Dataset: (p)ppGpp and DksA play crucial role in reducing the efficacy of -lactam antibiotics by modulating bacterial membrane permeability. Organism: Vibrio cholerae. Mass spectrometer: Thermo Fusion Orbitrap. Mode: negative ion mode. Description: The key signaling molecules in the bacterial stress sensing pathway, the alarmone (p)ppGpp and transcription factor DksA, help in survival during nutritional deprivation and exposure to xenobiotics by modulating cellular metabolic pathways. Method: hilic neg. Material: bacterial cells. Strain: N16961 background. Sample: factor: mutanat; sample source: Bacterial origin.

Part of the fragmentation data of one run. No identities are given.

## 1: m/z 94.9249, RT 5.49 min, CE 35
<pre>
52.515  82
83.894  83
88.955  100
</pre>

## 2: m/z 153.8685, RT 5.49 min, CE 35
<pre>
89.221  30
94.112  25
118.137  26
153.868  100
</pre>

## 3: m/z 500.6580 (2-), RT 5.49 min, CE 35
<pre>
78.959  100
80.549  3
88.684  3
96.969  7
114.499  3
134.047  31
135.050  3
158.925  11
173.544  8
211.001  8
272.957  6
339.078  13
346.055  4
357.089  7
382.549  13
383.051  4
408.012  8
419.043  3
500.656  5
686.140  7
687.147  3
922.354  6
</pre>

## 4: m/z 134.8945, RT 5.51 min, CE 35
<pre>
59.013  11
99.925  31
107.036  8
107.050  7
134.894  100
</pre>

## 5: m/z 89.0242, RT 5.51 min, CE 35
<pre>
51.362  28
60.766  22
68.934  23
78.471  26
80.554  24
89.024  100
</pre>

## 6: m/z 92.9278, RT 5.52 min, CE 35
<pre>
59.013  45
64.006  45
65.014  100
85.121  39
</pre>

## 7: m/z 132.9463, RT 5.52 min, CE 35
<pre>
59.013  100
70.084  27
101.917  25
127.910  31
</pre>

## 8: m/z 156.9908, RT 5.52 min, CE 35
<pre>
59.014  100
</pre>

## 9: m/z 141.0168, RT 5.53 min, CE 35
<pre>
59.014  100
</pre>

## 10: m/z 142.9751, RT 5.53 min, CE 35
<pre>
59.014  100
</pre>

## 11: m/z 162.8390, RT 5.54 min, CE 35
<pre>
53.019  8
91.055  10
131.150  8
162.839  100
</pre>

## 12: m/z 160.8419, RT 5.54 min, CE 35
<pre>
51.122  6
52.337  5
55.735  5
56.396  7
59.013  12
59.677  6
62.699  6
62.727  6
84.468  6
84.740  6
89.634  6
93.540  5
99.035  7
102.816  6
108.628  5
110.502  6
142.498  7
160.842  100
</pre>

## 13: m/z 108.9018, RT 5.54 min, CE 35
<pre>
62.701  84
70.526  82
76.275  84
86.823  100
107.368  82
</pre>

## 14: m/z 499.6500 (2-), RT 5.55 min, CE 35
<pre>
57.902  6
78.959  100
96.969  8
98.247  5
134.047  38
145.803  6
149.975  6
149.990  7
150.005  7
150.012  5
158.925  11
220.263  5
241.021  6
272.956  7
298.239  6
315.023  8
339.078  15
357.090  11
382.550  25
419.043  8
624.306  6
686.142  14
</pre>

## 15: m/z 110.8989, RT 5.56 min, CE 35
<pre>
51.489  77
54.247  78
58.650  69
60.324  83
61.564  75
68.299  79
94.642  100
97.978  85
</pre>

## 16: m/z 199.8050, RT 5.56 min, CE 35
<pre>
61.988  5
82.114  4
116.071  6
159.846  4
162.839  100
164.836  82
199.805  34
</pre>

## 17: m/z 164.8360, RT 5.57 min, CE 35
<pre>
51.895  43
71.899  40
121.029  100
164.835  80
</pre>

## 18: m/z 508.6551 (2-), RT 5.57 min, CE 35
<pre>
68.402  4
78.959  100
92.927  6
96.969  5
108.901  11
110.898  5
134.047  36
143.655  4
158.925  11
173.554  10
174.979  5
211.001  13
272.957  6
315.023  9
339.078  16
346.056  7
357.089  10
382.550  22
383.052  9
419.044  7
686.142  11
962.550  4
</pre>

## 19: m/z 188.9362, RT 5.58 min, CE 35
<pre>
59.013  89
71.013  100
115.003  72
143.107  40
149.981  40
149.988  54
150.003  49
170.019  36
174.129  40
</pre>

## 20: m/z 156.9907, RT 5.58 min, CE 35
<pre>
59.014  100
</pre>

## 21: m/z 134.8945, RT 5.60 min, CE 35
<pre>
58.919  13
59.013  42
72.041  15
92.025  20
99.925  47
107.050  20
134.894  100
</pre>

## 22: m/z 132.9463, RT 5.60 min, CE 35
<pre>
59.014  100
75.976  21
123.969  18
</pre>

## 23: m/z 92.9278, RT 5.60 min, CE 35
<pre>
52.245  60
59.013  100
60.743  52
63.285  61
63.496  56
65.014  69
75.708  55
79.022  58
</pre>

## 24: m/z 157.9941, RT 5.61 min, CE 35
<pre>
59.014  100
60.017  29
</pre>

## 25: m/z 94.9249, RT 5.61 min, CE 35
<pre>
51.151  72
51.511  89
51.893  93
54.172  100
58.166  81
60.562  83
60.727  77
65.838  80
66.504  83
70.020  95
72.235  77
72.799  81
72.810  97
81.109  80
86.772  84
89.482  88
</pre>

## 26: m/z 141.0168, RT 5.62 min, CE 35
<pre>
59.014  100
</pre>

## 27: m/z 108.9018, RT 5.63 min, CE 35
<pre>
56.319  94
60.340  100
69.430  95
69.445  100
69.723  93
72.547  95
73.236  94
75.278  89
76.438  100
</pre>

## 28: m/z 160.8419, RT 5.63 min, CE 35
<pre>
55.776  12
58.144  13
59.013  29
71.818  15
99.365  13
102.741  15
108.261  12
146.578  13
160.842  100
</pre>

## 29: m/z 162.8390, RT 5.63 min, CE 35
<pre>
61.988  17
68.894  17
122.067  17
134.920  18
162.838  100
</pre>

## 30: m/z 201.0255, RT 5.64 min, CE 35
<pre>
59.014  100
149.983  12
149.997  14
150.005  13
150.018  9
150.045  8
164.836  40
169.041  8
180.976  8
</pre>

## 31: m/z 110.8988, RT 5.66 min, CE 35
<pre>
50.725  83
53.532  81
55.458  93
55.726  100
78.386  81
93.222  82
</pre>

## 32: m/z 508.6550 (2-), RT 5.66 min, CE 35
<pre>
54.713  7
78.959  100
88.524  8
102.753  7
104.102  7
108.902  7
109.786  8
110.899  10
111.460  7
134.047  39
139.815  8
158.925  12
204.565  8
249.337  8
275.908  7
339.078  11
382.549  22
408.012  9
562.631  7
686.141  22
840.755  8
940.821  8
</pre>

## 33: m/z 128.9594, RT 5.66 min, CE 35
<pre>
54.026  92
58.151  83
63.112  93
68.564  92
75.480  92
76.371  92
77.727  91
78.432  95
84.855  87
101.837  90
119.845  100
124.557  94
</pre>

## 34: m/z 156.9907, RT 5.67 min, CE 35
<pre>
59.014  100
</pre>

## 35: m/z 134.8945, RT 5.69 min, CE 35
<pre>
53.013  15
56.913  15
59.013  39
79.032  15
82.110  15
99.925  40
107.036  31
107.050  25
134.894  100
</pre>

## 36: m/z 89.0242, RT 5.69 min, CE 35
<pre>
51.375  21
53.815  21
63.419  25
73.716  24
89.024  100
</pre>

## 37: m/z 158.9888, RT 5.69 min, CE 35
<pre>
59.014  100
61.018  6
</pre>

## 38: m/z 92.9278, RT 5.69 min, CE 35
<pre>
60.071  53
65.014  100
69.090  52
89.115  51
89.908  48
</pre>

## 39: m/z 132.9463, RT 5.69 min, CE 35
<pre>
53.538  21
53.601  17
59.014  100
60.878  15
62.339  20
66.397  16
71.508  19
72.741  19
77.701  17
102.165  18
124.745  18
128.859  18
129.265  18
</pre>

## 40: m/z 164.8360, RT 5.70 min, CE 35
<pre>
68.091  32
121.029  100
149.977  29
149.983  35
149.990  42
150.004  40
150.011  32
150.024  27
164.835  30
</pre>

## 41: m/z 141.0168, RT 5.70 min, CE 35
<pre>
59.014  100
</pre>

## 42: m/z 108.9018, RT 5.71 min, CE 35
<pre>
60.681  85
63.117  98
65.447  100
78.820  99
87.444  94
</pre>

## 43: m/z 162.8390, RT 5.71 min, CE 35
<pre>
57.953  22
61.988  50
100.109  22
162.839  100
</pre>

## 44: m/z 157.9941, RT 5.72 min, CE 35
<pre>
59.014  100
60.017  30
</pre>

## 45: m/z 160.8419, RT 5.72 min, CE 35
<pre>
56.987  29
59.013  80
71.893  34
93.055  37
126.111  33
156.829  34
160.841  100
</pre>

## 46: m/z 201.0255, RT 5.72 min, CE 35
<pre>
51.055  7
54.057  7
59.014  100
82.112  8
110.953  9
124.115  8
164.836  26
197.174  8
</pre>

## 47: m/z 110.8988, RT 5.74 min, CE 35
<pre>
55.345  76
57.373  88
62.822  87
72.732  100
101.569  81
</pre>

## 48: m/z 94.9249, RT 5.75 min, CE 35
<pre>
90.356  100
</pre>

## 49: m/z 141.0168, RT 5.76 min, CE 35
<pre>
59.014  100
</pre>

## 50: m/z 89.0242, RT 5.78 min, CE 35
<pre>
52.595  19
55.959  22
58.467  21
62.623  23
71.660  22
72.652  20
85.208  21
89.024  100
</pre>

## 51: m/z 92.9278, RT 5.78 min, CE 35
<pre>
51.335  35
51.383  31
51.411  36
52.460  36
58.469  32
59.013  42
65.014  100
66.250  41
75.689  36
</pre>

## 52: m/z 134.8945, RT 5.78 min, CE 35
<pre>
59.013  33
68.935  18
72.957  18
94.949  14
99.925  36
122.997  17
134.894  100
</pre>

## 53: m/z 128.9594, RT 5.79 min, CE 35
<pre>
52.795  65
57.034  100
67.395  62
74.532  58
</pre>

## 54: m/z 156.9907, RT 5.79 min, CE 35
<pre>
59.014  100
</pre>

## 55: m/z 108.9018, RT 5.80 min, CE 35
<pre>
80.077  79
81.023  79
97.047  81
103.066  100
</pre>

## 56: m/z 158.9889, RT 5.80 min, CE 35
<pre>
59.014  100
60.017  3
61.018  5
</pre>

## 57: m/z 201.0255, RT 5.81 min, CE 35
<pre>
59.014  100
75.975  9
93.009  10
116.057  11
119.963  11
164.836  11
</pre>

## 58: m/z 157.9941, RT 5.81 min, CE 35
<pre>
59.014  100
60.017  28
</pre>

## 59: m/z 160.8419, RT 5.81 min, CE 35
<pre>
54.043  54
59.013  100
59.045  48
135.965  51
141.152  46
142.120  52
149.974  57
149.993  72
160.842  71
</pre>

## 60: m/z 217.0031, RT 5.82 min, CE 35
<pre>
59.014  100
174.992  24
217.003  6
</pre>

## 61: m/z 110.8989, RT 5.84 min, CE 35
<pre>
50.220  80
58.139  100
</pre>

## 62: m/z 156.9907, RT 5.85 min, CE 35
<pre>
59.014  100
</pre>

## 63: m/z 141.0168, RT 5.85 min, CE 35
<pre>
59.014  100
</pre>
